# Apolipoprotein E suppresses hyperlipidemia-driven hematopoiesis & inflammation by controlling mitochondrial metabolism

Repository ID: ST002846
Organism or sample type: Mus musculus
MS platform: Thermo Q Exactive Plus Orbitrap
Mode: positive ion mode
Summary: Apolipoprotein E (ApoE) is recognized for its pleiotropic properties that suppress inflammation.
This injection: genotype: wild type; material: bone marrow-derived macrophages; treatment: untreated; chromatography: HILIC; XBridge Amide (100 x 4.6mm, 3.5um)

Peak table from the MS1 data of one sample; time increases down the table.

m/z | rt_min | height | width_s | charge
632.4011 | 5.84 | 1.0e5 | 9 | -
780.1075 | 5.84 | 1.0e5 | 14 | -
684.7282 | 5.84 | 9.3e4 | 7 | 2
707.1434 | 5.84 | 9.2e4 | 7 | -
729.4521 | 5.84 | 9.2e4 | 12 | 3
705.5542 | 5.84 | 8.9e4 | 7 | -
734.6806 | 5.84 | 7.7e4 | 12 | -
744.4653 | 5.84 | 6.2e4 | 12 | -
649.7101 | 5.87 | 3.0e5 | 9 | -
671.8228 | 5.87 | 2.5e5 | 10 | -
676.3238 | 5.87 | 2.3e5 | 12 | -
676.1230 | 5.87 | 2.2e5 | 9 | -
658.7147 | 5.87 | 2.1e5 | 9 | -
636.6011 | 5.87 | 1.9e5 | 7 | -
661.3058 | 5.87 | 1.8e5 | 12 | -
698.1369 | 5.87 | 1.8e5 | 7 | -
693.6338 | 5.87 | 1.8e5 | 9 | -
689.3311 | 5.87 | 1.8e5 | 9 | -
671.6227 | 5.87 | 1.8e5 | 7 | -
685.0296 | 5.87 | 1.7e5 | 9 | -
676.2259 | 5.87 | 1.7e5 | 12 | -
667.5213 | 5.87 | 1.6e5 | 10 | -
662.7187 | 5.87 | 1.5e5 | 10 | 2
705.3315 | 5.87 | 1.3e5 | 15 | -
693.8345 | 5.87 | 1.3e5 | 12 | -
698.2369 | 5.87 | 1.2e5 | 7 | -
719.4503 | 5.87 | 1.2e5 | 17 | 3
739.3475 | 5.87 | 1.0e5 | 15 | -
671.4217 | 5.87 | 9.0e4 | 12 | -
769.4773 | 5.87 | 7.7e4 | 9 | -
61.0399 | 5.90 | 2.0e5 | 22 | -
680.6244 | 5.90 | 8.0e4 | 9 | -
152.0706 | 5.90 | 7.1e4 | 26 | -
83.0627 | 5.96 | 7.0e4 | 19 | -
526.3139 | 6.19 | 5.3e5 | 9 | 1
744.8252 | 6.19 | 1.3e5 | 9 | -
747.5259 | 6.21 | 8.3e4 | 5 | -
752.3690 | 6.24 | 7.2e4 | 12 | -
158.1650 | 6.30 | 1.1e5 | 22 | -
146.1650 | 6.33 | 8.7e5 | 14 | -
